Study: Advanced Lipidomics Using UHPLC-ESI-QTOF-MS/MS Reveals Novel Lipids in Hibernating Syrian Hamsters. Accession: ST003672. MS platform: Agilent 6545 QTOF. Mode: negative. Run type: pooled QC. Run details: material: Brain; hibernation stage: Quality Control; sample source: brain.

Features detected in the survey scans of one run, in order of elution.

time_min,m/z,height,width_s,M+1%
0.80,302.076,1.7e3,4,-
0.80,262.050,1.7e3,3,-
0.80,201.113,1.5e3,3,-
0.80,314.111,1.4e3,3,-
0.80,287.102,1.2e3,3,-
0.80,276.068,1.1e3,3,-
0.80,353.205,1.1e3,5,-
0.80,125.097,1.1e3,4,-
0.80,159.103,9.6e2,3,-
0.80,192.989,8.9e2,8,-
0.80,326.192,8.7e2,4,-
0.80,365.196,8.2e2,5,-
0.81,171.102,3.6e3,3,-
0.81,147.045,2.4e3,3,-
0.81,344.134,2.3e3,4,-
0.81,273.086,1.4e3,4,-
0.81,246.075,1.2e3,3,-
0.81,148.043,1.1e3,5,-
0.81,202.012,9.8e2,6,-
0.81,195.102,9.5e2,3,-
0.81,242.100,9.3e2,3,-
0.82,213.055,4.2e3,3,-
0.82,253.082,2.0e3,3,29
0.82,381.191,1.6e3,3,-
0.82,261.049,1.4e3,5,-
0.82,173.117,1.3e3,3,-
0.82,393.228,1.1e3,6,-
0.82,298.139,9.6e2,3,-
0.82,257.111,9.5e2,3,-
0.82,291.095,8.9e2,3,-
0.82,227.129,8.1e2,4,-
0.82,221.118,7.7e2,7,-
0.83,239.068,3.8e3,2,15
0.83,121.029,2.2e3,3,-
0.83,272.086,1.4e3,4,-
0.83,369.228,1.4e3,6,28
0.83,230.064,1.3e3,5,-
0.83,245.075,1.2e3,6,-
0.83,200.129,8.7e2,5,-
0.83,286.102,8.5e2,4,-
0.84,291.146,2.1e3,3,-
0.84,377.232,1.8e3,6,40
0.84,105.038,1.4e3,8,-
0.84,216.048,1.2e3,6,-
0.84,185.118,1.2e3,4,-
0.84,165.040,4.9e3,9,-
0.84,375.218,2.1e3,6,-
0.84,144.045,1.6e3,5,-
0.84,487.305,1.6e3,9,-
0.84,307.141,1.3e3,2,-
0.84,127.020,1.0e3,5,-
0.84,231.060,9.4e2,4,-
0.85,177.092,1.2e3,2,-
0.85,219.102,1.1e3,2,-
0.85,101.934,1.0e3,11,-
0.85,333.078,9.4e2,5,-
0.85,229.145,7.8e2,2,-
0.86,359.222,3.8e3,10,25
0.86,353.232,2.2e3,5,-
0.86,214.145,1.9e3,2,-
0.86,195.050,1.4e3,8,-
0.86,391.212,1.4e3,5,-
0.86,349.201,1.2e3,5,-
0.87,368.059,2.5e3,2,-
0.87,376.219,1.1e3,8,-
0.87,192.026,1.1e3,9,-
0.87,206.042,8.3e2,4,-
0.88,138.019,5.6e3,3,14
0.88,367.214,1.6e3,8,34
0.88,283.067,1.2e3,2,-
0.88,221.154,9.6e2,3,-
0.89,293.176,5.2e3,3,19
0.89,351.217,2.7e3,5,29
0.89,168.042,1.5e3,19,-
0.89,165.978,1.1e3,3,-
0.89,233.052,8.5e2,5,-
0.89,153.092,8.2e2,3,-
0.89,452.237,8.2e2,8,-
0.90,213.055,4.5e3,5,24
0.90,211.133,1.5e3,4,-
0.90,188.972,7.9e2,13,-
0.91,239.128,8.3e2,4,-
0.91,134.017,8.1e2,4,-
0.92,333.207,1.5e3,8,-
0.92,167.108,9.3e2,3,-
0.92,410.111,8.4e2,2,-
0.92,197.060,8.0e2,3,-
0.94,143.107,1.1e3,4,-
0.94,317.081,9.2e2,3,-
0.94,249.150,7.8e2,7,-
0.96,311.222,1.5e3,4,-
0.96,357.207,1.4e3,11,-
0.96,401.240,1.1e3,15,36
0.96,247.043,8.7e2,3,-
0.96,363.253,7.8e2,4,-
0.98,154.062,5.0e3,16,-
0.98,277.182,2.1e3,4,27
0.99,335.222,4.2e3,8,26
0.99,255.197,1.2e3,4,-
0.99,361.238,1.0e3,4,-
